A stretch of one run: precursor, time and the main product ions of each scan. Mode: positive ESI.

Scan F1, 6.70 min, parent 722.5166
m=60.9631 h=11
m=131.0582 h=10
m=133.0818 h=10
m=135.1070 h=11
m=158.9574 h=13
m=171.9011 h=11
m=177.1064 h=33
m=184.0678 h=100
m=185.0724 h=11
m=191.1053 h=12
m=226.1307 h=10
m=245.1823 h=12
m=266.2754 h=11
m=273.2191 h=13
m=280.1623 h=11
m=365.1930 h=14
m=379.2760 h=10
m=386.9084 h=14
m=389.2640 h=16
m=393.1914 h=11
m=393.2979 h=10
m=394.2455 h=14
m=437.2192 h=11
m=444.0601 h=11
m=459.2261 h=13
m=466.1719 h=12
m=493.9324 h=12
m=547.4587 h=11
m=573.1469 h=14
m=577.5202 h=29
m=578.5475 h=12
m=579.5377 h=12
m=606.5717 h=12
m=680.3925 h=11
m=705.4778 h=12
m=706.4981 h=14

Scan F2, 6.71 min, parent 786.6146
m=104.0979 h=4
m=121.0504 h=5
m=155.0039 h=4
m=160.0027 h=5
m=161.8401 h=5
m=177.1871 h=5
m=180.8769 h=5
m=184.0678 h=100
m=185.0741 h=8
m=352.2760 h=8
m=388.2483 h=4
m=392.3242 h=4
m=451.3347 h=4
m=460.2503 h=4
m=466.2754 h=4
m=475.1674 h=6
m=478.2671 h=4
m=521.4008 h=4
m=600.4973 h=6
m=603.5460 h=7
m=604.5354 h=8
m=605.5498 h=14
m=605.7834 h=5
m=606.6000 h=4
m=633.8316 h=4
m=635.6963 h=6
m=643.9395 h=4
m=653.3745 h=5
m=670.0637 h=4
m=671.7849 h=5
m=680.4138 h=4
m=695.3635 h=4
m=724.4916 h=8
m=769.6736 h=4
m=782.5594 h=4
m=784.5761 h=6

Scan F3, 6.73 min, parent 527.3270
m=68.9093 h=5
m=92.0733 h=4
m=102.0617 h=5
m=146.9783 h=4
m=163.0156 h=5
m=169.0422 h=11
m=170.1580 h=4
m=173.0694 h=6
m=177.0046 h=5
m=187.0522 h=7
m=210.8079 h=5
m=211.1253 h=59
m=212.1273 h=8
m=245.1422 h=5
m=247.1962 h=5
m=257.2246 h=4
m=263.0327 h=5
m=271.8925 h=5
m=301.1349 h=7
m=321.3394 h=4
m=326.8984 h=4
m=353.2534 h=4
m=357.1844 h=72
m=358.1895 h=15
m=358.2438 h=5
m=360.2072 h=5
m=367.2152 h=4
m=381.2587 h=100
m=382.2630 h=21
m=384.2641 h=4
m=413.3026 h=5
m=440.3330 h=5
m=460.7630 h=5
m=469.7448 h=6
m=478.3564 h=5
m=525.3474 h=5

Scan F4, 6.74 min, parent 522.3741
m=61.0735 h=13
m=94.1044 h=10
m=97.0611 h=12
m=99.0728 h=11
m=110.1059 h=11
m=124.9851 h=12
m=125.1230 h=11
m=129.0481 h=44
m=135.1106 h=21
m=147.0531 h=11
m=153.1207 h=100
m=154.1264 h=11
m=171.1329 h=41
m=172.1340 h=36
m=173.0694 h=14
m=184.0655 h=16
m=189.1484 h=14
m=193.0772 h=12
m=207.0217 h=13
m=209.1167 h=11
m=211.1331 h=11
m=240.1402 h=10
m=246.0339 h=11
m=281.1259 h=12
m=285.1802 h=10
m=287.1167 h=10
m=310.1855 h=10
m=318.1269 h=10
m=322.2066 h=15
m=364.0349 h=13
m=380.4709 h=10
m=381.2510 h=11
m=409.1605 h=12
m=443.1598 h=10
m=461.2816 h=11
m=478.3216 h=15

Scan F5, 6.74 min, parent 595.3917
m=150.0577 h=82
m=167.0990 h=100
m=203.1751 h=54
m=205.1195 h=74
m=221.1445 h=62
m=232.0423 h=89
m=243.0595 h=85
m=246.1026 h=98
m=248.2108 h=88
m=286.1722 h=52
m=293.1680 h=54
m=301.1397 h=68
m=310.1085 h=83
m=312.1263 h=66
m=317.2049 h=57
m=323.2396 h=74
m=324.3243 h=58
m=326.2261 h=72
m=331.0990 h=68
m=370.0611 h=80
m=414.1970 h=78
m=426.3102 h=86
m=431.9235 h=69
m=462.3060 h=91
m=474.2228 h=71
m=478.3191 h=71
m=512.3547 h=52
m=517.2979 h=66
m=525.0784 h=58
m=533.2202 h=66
m=538.9045 h=63
m=545.1112 h=62
m=558.3832 h=60
m=574.4775 h=60
m=592.3856 h=65
m=593.2014 h=60

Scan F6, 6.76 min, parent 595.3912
m=107.9577 h=55
m=156.0909 h=62
m=194.1125 h=75
m=197.9008 h=52
m=205.0796 h=62
m=250.1422 h=100
m=259.1042 h=58
m=267.1498 h=75
m=284.1966 h=86
m=301.1418 h=60
m=309.1107 h=65
m=314.1154 h=74
m=315.2024 h=83
m=317.0738 h=69
m=320.9756 h=66
m=327.1790 h=48
m=340.2004 h=97
m=348.2214 h=69
m=368.7533 h=68
m=372.1614 h=74
m=372.8718 h=65
m=373.3368 h=86
m=379.1255 h=54
m=425.3412 h=72
m=426.8073 h=43
m=469.0594 h=46
m=469.1542 h=69
m=489.2176 h=57
m=509.3957 h=43
m=512.3546 h=48
m=519.7714 h=55
m=526.2963 h=62
m=546.8638 h=52
m=592.5570 h=74
m=593.0899 h=86
m=593.3273 h=57

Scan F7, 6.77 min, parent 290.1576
m=70.0603 h=18
m=99.0379 h=31
m=106.0846 h=20
m=120.0194 h=17
m=130.0513 h=20
m=136.9055 h=18
m=158.0983 h=19
m=161.1247 h=18
m=166.9935 h=21
m=173.0118 h=27
m=175.0591 h=23
m=185.0077 h=16
m=185.0373 h=20
m=186.9124 h=22
m=199.0247 h=28
m=199.1455 h=29
m=201.1609 h=22
m=203.0220 h=20
m=203.0928 h=17
m=211.0199 h=19
m=217.0359 h=17
m=221.0971 h=15
m=227.0953 h=45
m=228.0950 h=17
m=230.1338 h=23
m=231.0462 h=17
m=232.9159 h=18
m=245.1073 h=29
m=249.0986 h=17
m=263.0326 h=18
m=263.1156 h=38
m=265.1083 h=22
m=267.0783 h=27
m=270.0682 h=22
m=288.1909 h=100
m=288.2900 h=17

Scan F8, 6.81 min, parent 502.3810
m=102.0797 h=10
m=121.0543 h=14
m=133.0759 h=10
m=137.0008 h=8
m=143.0512 h=7
m=148.9919 h=11
m=168.1420 h=9
m=172.1464 h=9
m=187.7727 h=10
m=200.1961 h=100
m=201.2006 h=25
m=204.0634 h=8
m=209.1136 h=17
m=211.0544 h=14
m=228.9308 h=9
m=234.1135 h=8
m=236.1362 h=9
m=237.1340 h=11
m=247.1961 h=13
m=256.2615 h=12
m=273.0580 h=9
m=273.2750 h=8
m=291.2347 h=9
m=298.9311 h=10
m=315.1208 h=9
m=369.1311 h=8
m=370.8763 h=8
m=376.9973 h=9
m=414.8242 h=11
m=418.8211 h=12
m=437.2442 h=9
m=443.1340 h=8
m=457.7692 h=10
m=461.2578 h=10
m=463.7952 h=8
m=500.3559 h=8

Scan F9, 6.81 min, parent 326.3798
m=119.0751 h=15
m=130.9922 h=17
m=144.0286 h=15
m=149.0914 h=12
m=153.1220 h=16
m=160.9907 h=23
m=161.0892 h=15
m=170.9919 h=13
m=173.0848 h=17
m=175.0562 h=16
m=184.2019 h=12
m=186.1594 h=17
m=186.2158 h=100
m=187.2224 h=20
m=214.1119 h=19
m=237.7993 h=14
m=241.1305 h=16
m=255.0494 h=14
m=281.0755 h=13
m=287.0948 h=11
m=297.1086 h=14
m=323.2176 h=19

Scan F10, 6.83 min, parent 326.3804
m=65.9779 h=24
m=98.9837 h=25
m=135.0356 h=17
m=149.0844 h=18
m=158.1835 h=24
m=158.2085 h=24
m=174.0550 h=21
m=182.8249 h=12
m=183.0671 h=27
m=184.2058 h=22
m=184.7860 h=4
m=186.2153 h=100
m=187.2130 h=17
m=211.1096 h=21
m=223.1313 h=20
m=226.2508 h=18
m=231.1098 h=24
m=243.1682 h=15
m=260.0917 h=14
m=265.0565 h=21
m=268.1036 h=7

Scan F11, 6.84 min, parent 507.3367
m=120.9848 h=70
m=155.0561 h=59
m=173.0747 h=91
m=178.0916 h=63
m=179.0621 h=77
m=194.1015 h=70
m=214.9223 h=100
m=215.1733 h=66
m=249.1019 h=60
m=250.0511 h=77
m=251.1314 h=86
m=267.0491 h=84
m=267.1272 h=71
m=277.1471 h=76
m=277.2366 h=73
m=280.1128 h=71
m=289.1283 h=61
m=293.2022 h=60
m=321.0471 h=63
m=329.1976 h=83
m=332.1788 h=63
m=333.7363 h=64
m=336.3401 h=61
m=341.1664 h=64
m=352.9975 h=63
m=367.3145 h=80
m=371.1720 h=71
m=389.2412 h=61
m=415.0032 h=70
m=421.8608 h=81
m=429.3020 h=64
m=430.7254 h=60
m=471.1907 h=77
m=479.3187 h=77
m=504.3269 h=69
m=504.3791 h=66

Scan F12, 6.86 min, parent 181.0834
m=76.0750 h=8
m=76.9959 h=2
m=95.0429 h=12
m=101.9433 h=8
m=103.0492 h=12
m=107.0089 h=14
m=107.0412 h=100
m=108.0426 h=13
m=116.9421 h=10
m=136.1037 h=10
m=139.0018 h=8
m=144.0767 h=8
m=154.9026 h=10
m=170.9611 h=15

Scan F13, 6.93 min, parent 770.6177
m=70.0570 h=5
m=116.1494 h=8
m=148.9775 h=5
m=157.1181 h=5
m=162.1416 h=6
m=162.9457 h=5
m=166.0154 h=6
m=184.0682 h=100
m=185.0701 h=16
m=194.9978 h=6
m=283.2850 h=5
m=288.9117 h=6
m=339.2834 h=6
m=365.1099 h=5
m=368.2606 h=5
m=379.2088 h=6
m=414.8329 h=6
m=415.2260 h=6
m=418.3170 h=5
m=430.2917 h=5
m=441.2979 h=5
m=469.3180 h=5
m=475.2155 h=5
m=500.3388 h=6
m=511.8054 h=6
m=606.5579 h=6
m=618.6915 h=5
m=626.5273 h=5
m=631.6251 h=6
m=632.5737 h=5
m=641.3274 h=5
m=707.5043 h=5
m=709.5114 h=6
m=725.5119 h=6
m=761.6317 h=6
m=768.5806 h=8

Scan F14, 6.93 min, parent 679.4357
m=95.0836 h=26
m=129.0491 h=31
m=143.0586 h=33
m=147.0555 h=32
m=153.0483 h=27
m=153.1247 h=26
m=157.0469 h=28
m=164.1059 h=29
m=172.0683 h=30
m=172.1336 h=29
m=181.1554 h=25
m=189.1468 h=40
m=199.1640 h=46
m=231.0803 h=33
m=241.2081 h=27
m=257.1001 h=25
m=275.1104 h=29
m=288.2391 h=27
m=293.1203 h=30
m=309.1906 h=30
m=335.2244 h=28
m=341.2508 h=39
m=351.2089 h=29
m=353.2600 h=100
m=354.2582 h=30
m=366.2284 h=31
m=377.2304 h=29
m=379.2146 h=32
m=388.2486 h=25
m=409.9200 h=32
m=410.2101 h=32
m=414.2739 h=26
m=469.7578 h=26
m=491.7468 h=31
m=500.1697 h=28
m=552.1199 h=26

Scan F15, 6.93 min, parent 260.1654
m=58.9801 h=20
m=81.9530 h=22
m=96.0386 h=26
m=103.0470 h=15
m=105.0563 h=17
m=107.1097 h=13
m=119.0753 h=14
m=130.9924 h=20
m=135.9828 h=21
m=144.0240 h=20
m=153.0410 h=13
m=158.0508 h=18
m=162.0474 h=8
m=164.8178 h=23
m=172.0788 h=18
m=175.0555 h=100
m=175.1433 h=5
m=175.1934 h=5
m=176.0556 h=40
m=181.0269 h=12
m=183.0240 h=16
m=186.0553 h=26
m=187.1790 h=3
m=188.0643 h=14
m=189.0694 h=22
m=190.0728 h=15
m=193.0523 h=18
m=219.0988 h=18
m=231.0523 h=17
m=247.9131 h=17
m=248.1324 h=14
m=258.0485 h=11
m=258.2595 h=13

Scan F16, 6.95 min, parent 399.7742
m=61.0797 h=23
m=104.1000 h=19
m=111.1145 h=28
m=119.0774 h=18
m=129.9764 h=18
m=143.0180 h=18
m=161.0211 h=20
m=171.0645 h=18
m=184.0725 h=18
m=186.0646 h=17
m=194.9311 h=17
m=228.0889 h=17
m=234.0072 h=17
m=242.1421 h=19
m=245.3041 h=16
m=259.8060 h=17
m=283.2615 h=20
m=288.1242 h=18
m=292.1536 h=21
m=295.1879 h=16
m=302.2130 h=21
m=313.1772 h=19
m=322.2155 h=18
m=331.2143 h=25
m=335.2024 h=16
m=338.1265 h=17
m=339.2155 h=100
m=340.2162 h=32
m=342.2327 h=21
m=349.2224 h=20
m=351.1306 h=16
m=357.2301 h=41
m=358.2386 h=23
m=369.1926 h=21
m=397.0556 h=22
m=398.2062 h=21

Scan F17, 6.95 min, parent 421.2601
m=133.0820 h=49
m=136.0269 h=35
m=151.0879 h=45
m=153.0493 h=50
m=156.9770 h=36
m=167.9900 h=48
m=171.0623 h=39
m=177.1634 h=42
m=184.0698 h=35
m=193.0495 h=36
m=207.1132 h=38
m=217.0743 h=37
m=223.0866 h=34
m=225.1208 h=53
m=286.2950 h=38
m=310.1373 h=47
m=321.2114 h=51
m=325.2385 h=42
m=331.3523 h=49
m=335.2072 h=47
m=339.2160 h=100
m=355.1847 h=36
m=361.2077 h=47
m=361.2365 h=40
m=379.1563 h=35
m=379.3113 h=37
m=383.2856 h=36
m=385.7005 h=46
m=395.2064 h=36
m=404.1917 h=42
m=418.3970 h=36
m=419.1840 h=72
m=419.2369 h=46
m=419.2754 h=88
m=419.3225 h=36
m=419.4040 h=43

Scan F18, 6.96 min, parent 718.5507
m=115.0241 h=7
m=124.0082 h=7
m=138.0860 h=9
m=147.0772 h=13
m=167.0886 h=9
m=180.8181 h=8
m=184.0678 h=100
m=212.1312 h=10
m=215.0155 h=8
m=241.1030 h=9
m=294.2283 h=10
m=313.2590 h=7
m=331.2111 h=7
m=337.2161 h=11
m=339.2874 h=21
m=365.1211 h=7
m=379.2105 h=18
m=386.2243 h=8
m=388.2324 h=14
m=423.2960 h=12
m=425.3082 h=10
m=441.2769 h=9
m=452.8112 h=10
m=469.1454 h=9
m=478.3390 h=10
m=480.2945 h=7
m=489.4859 h=7
m=525.2286 h=11
m=528.2697 h=9
m=532.9101 h=9
m=574.8444 h=7
m=577.5187 h=62
m=578.5151 h=50
m=604.0710 h=11
m=659.1493 h=8
m=715.5441 h=8

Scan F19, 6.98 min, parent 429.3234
m=104.1018 h=13
m=108.0484 h=15
m=141.0331 h=13
m=162.9377 h=13
m=188.9986 h=13
m=191.0143 h=14
m=197.8611 h=12
m=199.1590 h=13
m=202.0361 h=11
m=235.9097 h=16
m=240.9882 h=14
m=245.2163 h=16
m=249.0289 h=19
m=255.2430 h=16
m=256.0860 h=14
m=279.3400 h=13
m=294.6817 h=12
m=311.0930 h=14
m=311.2832 h=14
m=313.1987 h=15
m=321.1281 h=14
m=328.1650 h=13
m=331.2176 h=11
m=331.9313 h=16
m=337.1907 h=13
m=339.2133 h=42
m=345.0793 h=13
m=350.9398 h=12
m=358.2340 h=12
m=361.1924 h=12
m=367.2372 h=11
m=367.3172 h=13
m=377.2287 h=13
m=386.9510 h=12
m=419.2556 h=12
m=429.3172 h=100

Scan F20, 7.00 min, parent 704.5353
m=136.0686 h=16
m=151.1392 h=18
m=184.0103 h=23
m=184.0684 h=100
m=191.1715 h=16
m=203.2005 h=19
m=226.9514 h=18
m=295.1538 h=15
m=306.0330 h=17
m=313.2589 h=17
m=319.1886 h=15
m=335.2205 h=21
m=343.1349 h=17
m=350.2252 h=19
m=351.2349 h=14
m=364.1408 h=20
m=376.2520 h=25
m=377.2410 h=15
m=379.1999 h=29
m=406.2703 h=19
m=419.2206 h=15
m=421.2312 h=19
m=430.2997 h=14
m=432.8664 h=16
m=437.2278 h=19
m=447.1936 h=20
m=478.3354 h=25
m=490.4767 h=21
m=507.3318 h=16
m=563.4999 h=78
m=564.5086 h=40
m=565.5057 h=28
m=566.4984 h=21
m=610.8820 h=15
m=659.2768 h=19
m=701.3392 h=17

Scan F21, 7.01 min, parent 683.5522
m=85.9267 h=20
m=146.1087 h=11
m=188.8595 h=12
m=226.9364 h=11
m=233.0889 h=12
m=288.9081 h=15
m=295.1094 h=13
m=305.0661 h=16
m=310.1292 h=16
m=313.2730 h=14
m=331.2001 h=17
m=348.8712 h=14
m=350.2773 h=16
m=352.3246 h=17
m=353.1840 h=13
m=353.2623 h=100
m=354.1793 h=13
m=354.2678 h=38
m=355.2820 h=12
m=361.2195 h=13
m=374.2983 h=14
m=375.2843 h=14
m=376.3064 h=20
m=388.2523 h=14
m=400.2295 h=15
m=400.3250 h=15
m=401.2331 h=20
m=419.1024 h=16
m=422.7312 h=14
m=468.2967 h=11
m=479.1788 h=12
m=493.1902 h=22
m=538.8763 h=13
m=586.1136 h=12
m=645.5005 h=10
m=667.3626 h=14

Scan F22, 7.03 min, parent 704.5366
m=97.0944 h=14
m=109.0977 h=16
m=127.1453 h=12
m=163.0600 h=16
m=184.0684 h=45
m=238.9423 h=15
m=257.9558 h=12
m=265.2444 h=14
m=277.1139 h=13
m=282.2719 h=13
m=293.1262 h=15
m=313.2755 h=15
m=332.1823 h=13
m=352.3210 h=12
m=371.1948 h=15
m=374.9994 h=13
m=377.2346 h=12
m=379.2029 h=13
m=391.7651 h=13
m=422.2579 h=12
m=445.2186 h=12
m=451.3984 h=17
m=464.2688 h=14
m=499.1468 h=15
m=534.3416 h=13
m=549.3278 h=14
m=553.2470 h=14
m=554.2302 h=14
m=562.1883 h=14
m=563.5032 h=100
m=564.5040 h=41
m=564.6629 h=13
m=565.3013 h=19
m=566.5229 h=12
m=567.7828 h=12
m=645.2684 h=14

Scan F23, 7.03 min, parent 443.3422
m=100.9852 h=90
m=135.1120 h=73
m=142.9943 h=63
m=163.0067 h=57
m=171.1406 h=89
m=179.0700 h=71
m=181.0456 h=57
m=193.0440 h=71
m=195.0562 h=57
m=241.9688 h=61
m=260.9844 h=70
m=296.3241 h=74
m=298.3070 h=57
m=309.2821 h=76
m=312.3161 h=63
m=317.1942 h=61
m=317.2297 h=81
m=319.1744 h=80
m=322.0530 h=73
m=331.2148 h=64
m=335.0204 h=64
m=339.2104 h=77
m=350.8475 h=64
m=355.2100 h=69
m=359.2411 h=67
m=360.2524 h=70
m=360.3015 h=73
m=363.2153 h=71
m=373.2561 h=73
m=384.3897 h=64
m=394.2855 h=100
m=403.3883 h=79
m=419.2534 h=77
m=432.3412 h=71
m=432.4777 h=64
m=441.3086 h=60

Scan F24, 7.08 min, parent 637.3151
m=173.1395 h=27
m=203.1716 h=26
m=213.1083 h=29
m=240.1857 h=32
m=250.9382 h=38
m=251.0864 h=29
m=253.0891 h=27
m=284.0314 h=26
m=302.2018 h=32
m=304.2493 h=29
m=304.9091 h=28
m=309.1960 h=93
m=310.2095 h=56
m=311.1630 h=26
m=313.1631 h=29
m=320.1447 h=39
m=322.1949 h=34
m=351.2714 h=36
m=353.3338 h=33
m=356.1582 h=32
m=374.1665 h=26
m=389.0357 h=32
m=393.1198 h=31
m=395.7949 h=27
m=464.7161 h=30
m=484.3306 h=33
m=500.4974 h=32
m=511.1829 h=38
m=522.2358 h=30
m=526.1776 h=32
m=527.1920 h=28
m=542.9933 h=30
m=581.2427 h=100
m=582.2515 h=42
m=634.4213 h=29
m=635.3628 h=45

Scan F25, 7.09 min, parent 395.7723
m=77.0287 h=42
m=95.0774 h=41
m=96.0811 h=41
m=121.9492 h=31
m=125.0558 h=31
m=133.0861 h=30
m=153.0478 h=44
m=159.0035 h=43
m=188.0723 h=32
m=215.0119 h=38
m=221.1496 h=34
m=258.0412 h=32
m=265.9178 h=31
m=267.2627 h=33
m=270.1458 h=45
m=295.1880 h=97
m=296.1895 h=40
m=313.1834 h=81
m=313.1948 h=53
m=314.2022 h=53
m=317.2640 h=30
m=331.2101 h=100
m=332.2153 h=51
m=335.8938 h=42
m=337.0982 h=37
m=338.1949 h=37
m=340.2232 h=37
m=354.7289 h=44
m=358.9646 h=34
m=362.7289 h=42
m=377.3326 h=34
m=377.3597 h=42
m=378.3188 h=36
m=393.1936 h=37
m=394.1893 h=30
m=394.2328 h=30

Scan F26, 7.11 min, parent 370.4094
m=51.0820 h=49
m=90.9085 h=50
m=105.0603 h=41
m=107.0787 h=50
m=125.0561 h=57
m=140.9507 h=46
m=154.1603 h=56
m=154.9320 h=52
m=155.0984 h=68
m=157.9156 h=50
m=160.9251 h=44
m=166.1229 h=43
m=174.1803 h=79
m=175.0589 h=40
m=176.1056 h=55
m=177.0865 h=51
m=184.1939 h=48
m=194.1068 h=42
m=212.0528 h=46
m=223.1073 h=40
m=227.1073 h=43
m=230.2417 h=57
m=236.0354 h=48
m=258.2720 h=68
m=277.1700 h=51
m=292.2487 h=51
m=299.1802 h=44
m=300.1859 h=52
m=308.2959 h=42
m=311.2900 h=40
m=325.3280 h=42
m=331.2073 h=100
m=352.1901 h=44
m=353.2550 h=47
m=353.3946 h=52
m=368.4273 h=49

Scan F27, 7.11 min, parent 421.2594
m=117.9315 h=39
m=125.0517 h=88
m=133.0957 h=71
m=144.9183 h=55
m=153.0482 h=100
m=154.0393 h=54
m=155.0658 h=44
m=162.9456 h=55
m=167.0268 h=42
m=172.0708 h=55
m=191.0587 h=47
m=207.0988 h=43
m=208.0993 h=49
m=209.1050 h=39
m=231.0642 h=42
m=244.8336 h=44
m=247.0896 h=63
m=247.2429 h=51
m=250.1359 h=44
m=251.1374 h=58
m=263.1292 h=40
m=273.1173 h=41
m=283.2614 h=40
m=309.1209 h=42
m=309.2714 h=46
m=317.1869 h=53
m=321.2048 h=94
m=335.1621 h=51
m=339.2176 h=79
m=340.2222 h=50
m=360.0369 h=41
m=361.2271 h=40
m=362.2336 h=43
m=416.9789 h=42
m=419.2350 h=69
m=419.3019 h=42

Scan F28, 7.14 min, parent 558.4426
m=153.1172 h=20
m=189.0044 h=22
m=223.0955 h=22
m=223.1341 h=21
m=256.2643 h=88
m=256.2903 h=22
m=257.2691 h=26
m=269.0914 h=17
m=273.1404 h=20
m=288.9217 h=17
m=310.1538 h=17
m=313.2040 h=29
m=313.2731 h=21
m=314.2669 h=21
m=319.1389 h=24
m=326.2942 h=18
m=331.1821 h=20
m=334.2268 h=18
m=339.2144 h=18
m=342.2400 h=20
m=369.2270 h=22
m=427.8312 h=18
m=457.3227 h=20
m=465.3497 h=18
m=478.3257 h=32
m=479.3482 h=29
m=480.3555 h=25
m=490.3798 h=21
m=494.9371 h=27
m=501.3247 h=35
m=503.2443 h=19
m=530.3615 h=21
m=540.4277 h=19
m=555.3781 h=20
m=556.3482 h=27
m=558.4381 h=100

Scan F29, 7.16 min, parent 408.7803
m=104.1019 h=37
m=124.9905 h=37
m=150.0916 h=38
m=166.0511 h=40
m=185.0716 h=44
m=197.0758 h=37
m=207.0386 h=34
m=212.0499 h=44
m=230.0641 h=81
m=243.0592 h=36
m=252.1536 h=37
m=259.1424 h=50
m=259.2353 h=37
m=264.1920 h=40
m=264.2679 h=59
m=273.1304 h=44
m=278.1114 h=34
m=281.1656 h=54
m=294.1121 h=35
m=295.0614 h=35
m=295.1888 h=52
m=306.2079 h=39
m=306.2347 h=47
m=309.0159 h=37
m=313.2038 h=65
m=316.3511 h=36
m=322.2027 h=39
m=322.9567 h=35
m=331.2158 h=100
m=332.2400 h=38
m=339.2164 h=83
m=341.2173 h=35
m=343.2085 h=35
m=360.2596 h=40
m=361.2033 h=59
m=407.2358 h=94

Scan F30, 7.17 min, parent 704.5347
m=94.0232 h=14
m=137.1289 h=13
m=140.9553 h=10
m=151.1441 h=13
m=184.0700 h=33
m=217.0331 h=13
m=233.2285 h=12
m=261.0677 h=12
m=294.2793 h=12
m=305.2885 h=10
m=313.2658 h=13
m=326.2724 h=25
m=330.2303 h=11
m=369.8923 h=11
m=371.1561 h=12
m=371.2098 h=12
m=371.2650 h=17
m=372.2954 h=15
m=374.2404 h=10
m=374.2943 h=15
m=376.2454 h=31
m=378.2268 h=11
m=389.2328 h=16
m=391.9695 h=11
m=408.7723 h=12
m=417.2958 h=10
m=435.1874 h=14
m=436.3794 h=12
m=485.1682 h=13
m=544.5440 h=13
m=563.4985 h=100
m=564.5047 h=28
m=592.9778 h=10
m=600.3502 h=16
m=605.5469 h=13
m=702.3374 h=13

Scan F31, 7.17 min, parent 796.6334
m=94.9012 h=8
m=124.9916 h=14
m=146.9757 h=8
m=153.9010 h=8
m=175.1247 h=6
m=182.9888 h=8
m=184.0682 h=100
m=185.0715 h=8
m=186.0699 h=7
m=198.8141 h=8
m=201.0309 h=7
m=274.0894 h=9
m=349.9310 h=7
m=364.2280 h=7
m=399.1991 h=6
m=462.2731 h=12
m=463.2856 h=7
m=465.1717 h=7
m=469.3735 h=7
m=478.3231 h=9
m=481.2714 h=8
m=488.6936 h=8
m=502.3250 h=10
m=507.3630 h=7
m=527.1861 h=6
m=545.5845 h=7
m=555.3637 h=7
m=577.5089 h=6
m=588.5290 h=6
m=607.5463 h=7
m=607.6013 h=8
m=608.5580 h=6
m=734.5398 h=7
m=741.4688 h=6
m=752.5127 h=9
m=783.5590 h=7

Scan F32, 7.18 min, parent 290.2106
m=120.0802 h=31
m=147.0577 h=38
m=175.0599 h=100
m=176.8772 h=24
m=177.0493 h=12
m=177.2267 h=16
m=188.0672 h=31
m=201.1549 h=42
m=230.1032 h=27
m=257.2656 h=19
m=288.1915 h=97

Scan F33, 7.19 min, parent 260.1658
m=91.8804 h=9
m=107.0539 h=6
m=119.0533 h=11
m=129.0479 h=8
m=133.0244 h=14
m=134.0475 h=9
m=146.0557 h=9
m=146.9853 h=8
m=147.0604 h=12
m=156.0757 h=12
m=162.0448 h=14
m=170.0565 h=13
m=175.0576 h=100
m=176.0598 h=9
m=176.1028 h=4
m=186.0480 h=20
m=188.0683 h=10
m=188.1736 h=11
m=189.0719 h=12
m=190.0231 h=8
m=190.9348 h=5
m=202.0759 h=8
m=229.0812 h=14

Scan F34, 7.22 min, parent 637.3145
m=164.1029 h=17
m=183.1349 h=24
m=244.2576 h=18
m=257.2271 h=19
m=293.3069 h=17
m=303.1572 h=19
m=304.2549 h=23
m=305.1663 h=17
m=305.2567 h=17
m=305.9174 h=17
m=316.1489 h=19
m=327.2105 h=15
m=339.1765 h=17
m=339.2057 h=17
m=353.2695 h=20
m=354.2759 h=21
m=356.2747 h=21
m=376.2307 h=18
m=385.2386 h=18
m=393.0774 h=38
m=393.1041 h=17
m=393.3921 h=19
m=477.4025 h=22
m=495.2149 h=17
m=495.3920 h=18
m=504.3372 h=36
m=515.1807 h=17
m=525.1678 h=27
m=527.1761 h=16
m=547.2391 h=18
m=575.3558 h=18
m=581.2438 h=100
m=582.2410 h=44
m=583.2449 h=20
m=588.2047 h=25
m=635.3636 h=28

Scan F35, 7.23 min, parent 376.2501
m=95.0776 h=50
m=109.0560 h=54
m=111.1122 h=51
m=116.0334 h=75
m=129.0546 h=51
m=132.0715 h=71
m=136.1034 h=59
m=137.0915 h=61
m=142.9964 h=71
m=143.0773 h=100
m=154.9393 h=75
m=155.1018 h=63
m=157.0926 h=54
m=161.0487 h=70
m=162.8819 h=58
m=164.1005 h=64
m=167.0909 h=61
m=172.9486 h=86
m=174.9798 h=58
m=180.9650 h=81
m=181.0908 h=59
m=187.1215 h=71
m=193.1183 h=68
m=202.1183 h=44
m=215.9849 h=46
m=264.1176 h=65
m=295.1261 h=43
m=308.1804 h=63
m=309.1311 h=79
m=311.1247 h=69
m=312.3191 h=54
m=313.2061 h=66
m=316.2058 h=66
m=316.2306 h=68
m=332.2941 h=44
m=338.9533 h=58

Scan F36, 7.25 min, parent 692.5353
m=107.9616 h=39
m=123.1101 h=36
m=135.1116 h=28
m=184.0749 h=36
m=185.0723 h=28
m=209.1250 h=27
m=226.9497 h=31
m=239.2343 h=69
m=251.0930 h=36
m=251.1718 h=33
m=277.1399 h=28
m=280.1122 h=29
m=283.2711 h=27
m=313.2729 h=27
m=336.2043 h=33
m=337.1937 h=30
m=353.2612 h=28
m=360.3197 h=30
m=376.2365 h=27
m=378.2227 h=30
m=380.1365 h=27
m=388.2517 h=27
m=405.9250 h=33
m=415.2698 h=29
m=416.2841 h=31
m=440.8918 h=36
m=454.7728 h=33
m=462.8528 h=28
m=496.2563 h=34
m=551.2402 h=27
m=551.3524 h=27
m=551.5008 h=100
m=552.5023 h=53
m=554.5150 h=29
m=638.2513 h=39
m=655.3942 h=28

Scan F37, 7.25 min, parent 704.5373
m=117.1076 h=14
m=141.1303 h=13
m=147.0602 h=18
m=181.8414 h=16
m=184.0665 h=57
m=185.0718 h=26
m=263.1260 h=16
m=264.1953 h=13
m=291.2734 h=13
m=294.2812 h=14
m=297.1156 h=13
m=313.2730 h=17
m=340.2993 h=13
m=343.1239 h=15
m=351.2047 h=14
m=374.2983 h=14
m=376.2362 h=27
m=376.3163 h=15
m=379.3189 h=13
m=389.2486 h=14
m=407.2413 h=15
m=414.7516 h=14
m=421.2529 h=24
m=425.2096 h=14
m=461.7881 h=18
m=478.3343 h=13
m=479.3340 h=16
m=563.5011 h=100
m=564.5028 h=51
m=565.5086 h=53
m=566.5192 h=15
m=572.2523 h=15
m=604.6039 h=15
m=614.3339 h=15
m=636.2231 h=14
m=702.3987 h=16

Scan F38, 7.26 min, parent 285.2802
m=103.0700 h=33
m=106.0804 h=36
m=109.0914 h=33
m=113.0497 h=83
m=146.0556 h=38
m=149.0867 h=22
m=160.0229 h=44
m=169.1136 h=28
m=174.0468 h=37
m=175.0554 h=100
m=175.1485 h=9
m=176.0634 h=40
m=188.0688 h=51
m=196.8971 h=35
m=198.0854 h=30
m=203.0955 h=23
m=231.2729 h=33

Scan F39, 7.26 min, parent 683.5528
m=133.8428 h=8
m=134.9961 h=10
m=147.1133 h=12
m=179.1391 h=9
m=237.1586 h=7
m=259.1649 h=12
m=264.2697 h=9
m=279.1344 h=11
m=283.1107 h=7
m=296.0945 h=9
m=309.0545 h=11
m=312.0452 h=8
m=335.2387 h=7
m=351.2199 h=9
m=353.2645 h=100
m=354.2661 h=36
m=355.1722 h=7
m=355.2745 h=8
m=359.3012 h=7
m=374.2213 h=9
m=376.8546 h=6
m=388.2436 h=11
m=405.1802 h=7
m=474.2961 h=8
m=478.3343 h=7
m=518.4384 h=9
m=544.3539 h=9
m=550.3958 h=9
m=562.1785 h=6
m=580.1993 h=10
m=598.3923 h=7
m=624.0173 h=7
m=627.3567 h=7
m=680.2996 h=7
m=680.4086 h=7
m=681.4573 h=7

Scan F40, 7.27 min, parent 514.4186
m=143.8878 h=20
m=146.0222 h=19
m=190.9817 h=27
m=200.1377 h=25
m=200.1968 h=23
m=202.1185 h=19
m=212.2296 h=21
m=230.1332 h=59
m=231.1156 h=21
m=231.1360 h=40
m=235.8216 h=26
m=236.9748 h=21
m=248.1362 h=24
m=266.1373 h=20
m=271.0924 h=21
m=275.1664 h=19
m=286.1988 h=19
m=290.1536 h=25
m=305.0627 h=22
m=310.3080 h=19
m=312.3194 h=21
m=321.0574 h=20
m=332.2184 h=23
m=340.2223 h=20
m=342.2032 h=21
m=342.2611 h=100
m=342.3046 h=27
m=343.2621 h=36
m=359.1466 h=20
m=374.2174 h=21
m=398.3198 h=85
m=402.2802 h=35
m=433.2142 h=19
m=470.7886 h=21
m=511.3235 h=19
m=512.3183 h=20

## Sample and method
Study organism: Bacteria
Instrument: maXis
Medium: ISP2
Health: cystic fibrosis
Method: maXis LC-MS/MS
Material: bacterial culture
Project: CF sputum bacterial isolates
